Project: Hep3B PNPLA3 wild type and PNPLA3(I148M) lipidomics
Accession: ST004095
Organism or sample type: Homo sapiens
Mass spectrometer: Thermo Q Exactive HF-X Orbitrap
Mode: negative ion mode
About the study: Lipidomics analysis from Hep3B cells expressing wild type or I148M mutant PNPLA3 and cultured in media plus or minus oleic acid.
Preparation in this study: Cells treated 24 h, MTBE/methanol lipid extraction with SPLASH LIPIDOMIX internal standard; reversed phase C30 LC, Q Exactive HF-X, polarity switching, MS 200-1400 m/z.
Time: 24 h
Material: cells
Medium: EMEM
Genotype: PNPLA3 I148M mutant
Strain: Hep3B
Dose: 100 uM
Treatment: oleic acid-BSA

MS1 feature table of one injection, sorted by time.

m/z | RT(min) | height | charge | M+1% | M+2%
1553.1249 | 10.73 | 2.4e5 | - | - | -
820.5712 | 10.73 | 1.7e5 | 1 | 57 | -
214.1346 | 10.73 | 1.3e5 | - | - | -
221.1543 | 10.73 | 7.1e4 | - | - | -
570.4655 | 10.74 | 1.7e5 | 1 | 50 | -
694.4724 | 10.74 | 1.1e5 | - | - | -
918.5487 | 10.76 | 4.0e5 | 1 | 49 | -
473.2826 | 10.76 | 3.8e5 | 1 | 32 | -
597.4852 | 10.76 | 1.8e5 | 1 | 58 | -
844.5961 | 10.76 | 1.5e5 | - | - | -
666.5317 | 10.76 | 1.3e5 | - | - | -
831.6473 | 10.76 | 1.2e5 | - | - | -
859.5845 | 10.76 | 7.5e4 | - | - | -
269.1316 | 10.76 | 6.4e4 | - | - | -
344.9792 | 10.76 | 6.3e4 | - | - | -
815.6511 | 10.77 | 3.1e5 | 1 | 60 | -
823.5483 | 10.77 | 1.9e5 | - | - | -
977.7667 | 10.77 | 1.7e5 | - | - | -
721.5866 | 10.77 | 1.4e5 | - | - | -
297.1623 | 10.77 | 1.1e5 | - | - | -
719.5868 | 10.79 | 3.4e5 | - | - | -
849.5671 | 10.79 | 2.5e5 | - | - | -
1453.0967 | 10.79 | 2.4e5 | 1 | 98 | -
479.3515 | 10.79 | 2.1e5 | - | - | -
455.4108 | 10.79 | 2.0e5 | - | - | -
686.4783 | 10.79 | 1.8e5 | - | - | -
439.4157 | 10.79 | 1.6e5 | 1 | 43 | -
264.9344 | 10.79 | 1.6e5 | - | - | -
850.6308 | 10.79 | 1.4e5 | - | - | -
545.3465 | 10.79 | 1.1e5 | - | - | -
383.3529 | 10.79 | 7.7e4 | - | - | -
503.3717 | 10.79 | 6.3e4 | - | - | -
475.3601 | 10.80 | 3.9e5 | 1 | 35 | -
747.5223 | 10.80 | 3.4e5 | 1 | 65 | -
433.3302 | 10.80 | 3.2e5 | 1 | 33 | -
511.3262 | 10.80 | 2.9e5 | - | - | -
781.6322 | 10.80 | 2.8e5 | - | - | -
795.5185 | 10.80 | 2.4e5 | - | - | -
553.3374 | 10.80 | 1.7e5 | - | - | -
483.4420 | 10.80 | 1.7e5 | - | - | -
242.9433 | 10.80 | 1.7e5 | - | - | -
467.4469 | 10.80 | 1.6e5 | - | - | -
1556.0913 | 10.80 | 1.5e5 | 1 | 102 | -
736.4942 | 10.80 | 1.5e5 | - | - | -
914.5766 | 10.80 | 1.4e5 | - | - | -
873.5531 | 10.80 | 1.4e5 | - | - | -
711.6530 | 10.80 | 1.3e5 | - | - | -
481.4626 | 10.80 | 1.3e5 | - | - | -
727.6011 | 10.80 | 1.2e5 | 1 | 57 | -
204.0411 | 10.80 | 8.9e4 | - | - | -
730.5808 | 10.80 | 8.2e4 | - | - | -
724.4940 | 10.80 | 7.6e4 | - | - | -
421.2264 | 10.80 | 7.3e4 | - | - | -
473.3444 | 10.82 | 3.7e5 | 1 | 42 | -
722.6170 | 10.82 | 3.6e5 | 1 | 41 | -
531.3501 | 10.82 | 2.9e5 | 1 | 40 | -
750.6092 | 10.82 | 1.8e5 | - | - | -
517.2629 | 10.82 | 1.8e5 | 1 | 35 | -
743.5954 | 10.82 | 1.7e5 | - | - | -
339.2000 | 10.82 | 1.6e5 | - | - | -
425.4000 | 10.82 | 1.5e5 | - | - | -
1488.1673 | 10.82 | 1.4e5 | 1 | 83 | -
504.3547 | 10.82 | 1.2e5 | - | - | -
579.3133 | 10.82 | 1.2e5 | - | - | -
1070.6846 | 10.82 | 1.1e5 | - | - | -
481.2628 | 10.82 | 1.1e5 | - | - | -
285.2072 | 10.82 | 9.6e4 | - | - | -
265.1480 | 10.82 | 9.2e4 | - | - | -
699.6159 | 10.82 | 7.7e4 | - | - | -
511.4735 | 10.82 | 5.9e4 | - | - | -
1456.0570 | 10.83 | 3.2e5 | 1 | 98 | 58
233.9305 | 10.83 | 3.0e5 | - | - | -
700.4926 | 10.83 | 2.9e5 | - | - | -
485.2729 | 10.83 | 2.7e5 | - | - | -
285.9088 | 10.83 | 2.2e5 | - | - | -
735.5823 | 10.83 | 2.1e5 | 1 | 56 | -
501.2680 | 10.83 | 2.0e5 | - | - | -
297.1531 | 10.83 | 1.9e5 | - | - | -
1582.1031 | 10.83 | 1.5e5 | 1 | 133 | -
748.5143 | 10.83 | 1.1e5 | - | - | -
230.9557 | 10.83 | 1.0e5 | - | - | -
474.3645 | 10.83 | 8.4e4 | - | - | -
212.9105 | 10.83 | 5.6e4 | - | - | -
659.4667 | 10.85 | 2.5e5 | 1 | 50 | -
325.1843 | 10.85 | 2.4e5 | - | - | -
745.5045 | 10.85 | 2.4e5 | - | - | -
822.5311 | 10.85 | 2.1e5 | - | - | -
397.3685 | 10.85 | 1.7e5 | - | - | -
915.5790 | 10.85 | 1.5e5 | - | - | -
411.3844 | 10.85 | 1.5e5 | - | - | -
512.3291 | 10.85 | 1.5e5 | - | - | -
242.1760 | 10.85 | 1.2e5 | - | - | -
206.9724 | 10.85 | 1.2e5 | - | - | -
530.3534 | 10.85 | 1.2e5 | - | - | -
329.2334 | 10.85 | 1.1e5 | - | - | -
756.5579 | 10.85 | 1.1e5 | - | - | -
315.2539 | 10.85 | 9.5e4 | - | - | -
519.3473 | 10.85 | 9.3e4 | - | - | -
832.6513 | 10.85 | 8.3e4 | - | - | -
701.6153 | 10.85 | 7.0e4 | - | - | -
734.5364 | 10.86 | 3.8e5 | 1 | 53 | 38
886.5534 | 10.86 | 3.3e5 | 1 | 38 | -
720.5902 | 10.86 | 2.2e5 | - | - | -
486.2766 | 10.86 | 1.4e5 | - | - | -
864.5560 | 10.86 | 1.3e5 | - | - | -
239.9028 | 10.86 | 1.1e5 | - | - | -
750.9144 | 10.86 | 9.1e4 | - | - | -
750.1606 | 10.86 | 9.0e4 | - | - | -
1462.0732 | 10.88 | 3.3e5 | 1 | 92 | -
1447.1227 | 10.88 | 2.2e5 | 1 | 77 | -
830.5997 | 10.88 | 2.1e5 | 1 | 57 | -
1465.0750 | 10.88 | 1.7e5 | - | - | -
606.5108 | 10.88 | 1.7e5 | - | - | -
1594.0845 | 10.88 | 1.4e5 | 1 | 132 | -
767.5220 | 10.88 | 1.2e5 | - | - | -
850.6174 | 10.88 | 1.2e5 | - | - | -
859.5345 | 10.89 | 4.0e5 | 1 | 51 | -
691.5123 | 10.89 | 3.4e5 | 1 | 33 | -
1526.0219 | 10.89 | 3.1e5 | - | - | -
944.5634 | 10.89 | 1.9e5 | 1 | 61 | -
754.5421 | 10.89 | 1.4e5 | - | - | -
880.4877 | 10.89 | 1.2e5 | - | - | -
794.6321 | 10.91 | 2.6e5 | - | - | -
898.4834 | 10.91 | 2.0e5 | - | - | -
768.6801 | 10.91 | 1.6e5 | - | - | -
756.4113 | 10.91 | 1.6e5 | - | - | -
892.4667 | 10.92 | 1.7e5 | - | - | -
766.5199 | 10.94 | 2.8e5 | - | - | -
1527.0254 | 10.94 | 2.8e5 | 1 | 66 | -
913.5234 | 10.95 | 1.0e5 | - | - | -
1482.0737 | 10.97 | 4.0e5 | 1 | 101 | 42
838.5605 | 10.97 | 2.2e5 | - | - | -
1491.0898 | 10.97 | 1.5e5 | 1 | 103 | -
244.9853 | 10.97 | 1.3e5 | - | - | -
1609.1258 | 10.97 | 1.2e5 | - | - | -
841.5696 | 10.97 | 1.0e5 | - | - | -
713.5606 | 10.98 | 2.8e5 | 1 | 71 | -
924.5005 | 10.98 | 1.3e5 | - | - | -
918.4812 | 11.01 | 2.4e5 | 1 | 79 | -
1589.0587 | 11.01 | 2.1e5 | - | - | -
711.6526 | 11.01 | 1.4e5 | - | - | -
788.1326 | 11.02 | 3.4e5 | 1 | 44 | -
776.1642 | 11.02 | 3.3e5 | 1 | 43 | -
795.0142 | 11.02 | 2.9e5 | - | - | -
782.1118 | 11.02 | 2.6e5 | - | - | -
214.1347 | 11.02 | 1.5e5 | - | - | -
720.4982 | 11.04 | 3.2e5 | - | - | -
783.1017 | 11.04 | 1.2e5 | - | - | -
778.5927 | 11.05 | 1.8e5 | - | - | -
1505.1260 | 11.05 | 1.5e5 | - | - | -
776.6527 | 11.07 | 3.6e5 | - | - | -
1570.0839 | 11.07 | 3.3e5 | 1 | 130 | 56
1576.0771 | 11.07 | 2.2e5 | 1 | 109 | -
721.5007 | 11.08 | 2.1e5 | - | - | -
783.9047 | 11.08 | 1.9e5 | - | - | -
912.5204 | 11.08 | 1.5e5 | - | - | -
747.6170 | 11.10 | 1.5e5 | - | - | -
777.1527 | 11.11 | 2.6e5 | - | - | -
793.5354 | 11.11 | 1.8e5 | - | - | -
828.5206 | 11.11 | 1.7e5 | - | - | -
828.6121 | 11.11 | 1.4e5 | - | - | -
1537.1151 | 11.13 | 3.7e5 | 1 | 44 | -
1609.1268 | 11.13 | 1.8e5 | - | - | -
890.5262 | 11.13 | 1.8e5 | - | - | -
746.5137 | 11.14 | 3.7e5 | 1 | 43 | -
776.6777 | 11.14 | 2.9e5 | - | - | -
1634.1341 | 11.16 | 2.3e5 | - | - | -
453.4315 | 11.16 | 1.5e5 | - | - | -
794.6320 | 11.16 | 1.2e5 | - | - | -
1420.0403 | 11.17 | 2.4e5 | 1 | 83 | -
761.5330 | 11.18 | 3.0e5 | - | - | -
212.9789 | 11.18 | 3.0e5 | - | - | -
758.5347 | 11.18 | 2.6e5 | - | - | -
802.9669 | 11.20 | 2.5e5 | - | - | -
873.5506 | 11.20 | 2.3e5 | - | - | -
932.5172 | 11.20 | 1.9e5 | - | - | -
770.5815 | 11.20 | 1.4e5 | - | - | -
935.5964 | 11.21 | 3.0e5 | - | - | -
1567.0754 | 11.21 | 2.5e5 | - | - | -
1587.1280 | 11.21 | 2.2e5 | - | - | -
200.6401 | 11.21 | 2.1e5 | - | - | -
1635.1408 | 11.21 | 1.4e5 | - | - | -
691.5044 | 11.23 | 2.0e5 | - | - | -
803.1463 | 11.23 | 1.6e5 | - | - | -
832.5644 | 11.23 | 1.6e5 | - | - | -
929.5389 | 11.24 | 2.7e5 | - | - | -
1447.0545 | 11.24 | 2.6e5 | - | - | -
214.4069 | 11.26 | 3.8e5 | - | - | -
1592.0882 | 11.26 | 3.0e5 | - | - | -
802.9935 | 11.26 | 2.9e5 | - | - | -
689.5609 | 11.26 | 2.9e5 | 1 | 63 | -
1566.0746 | 11.26 | 2.2e5 | - | - | -
809.2269 | 11.27 | 3.1e5 | - | - | -
872.5534 | 11.27 | 2.3e5 | - | - | -
809.2637 | 11.27 | 1.4e5 | - | - | -
522.4889 | 11.29 | 2.9e5 | - | - | -
715.5485 | 11.29 | 2.0e5 | - | - | -
1446.0526 | 11.30 | 3.0e5 | - | - | -
1628.0901 | 11.30 | 1.3e5 | - | - | -
1547.0885 | 11.32 | 3.6e5 | - | - | -
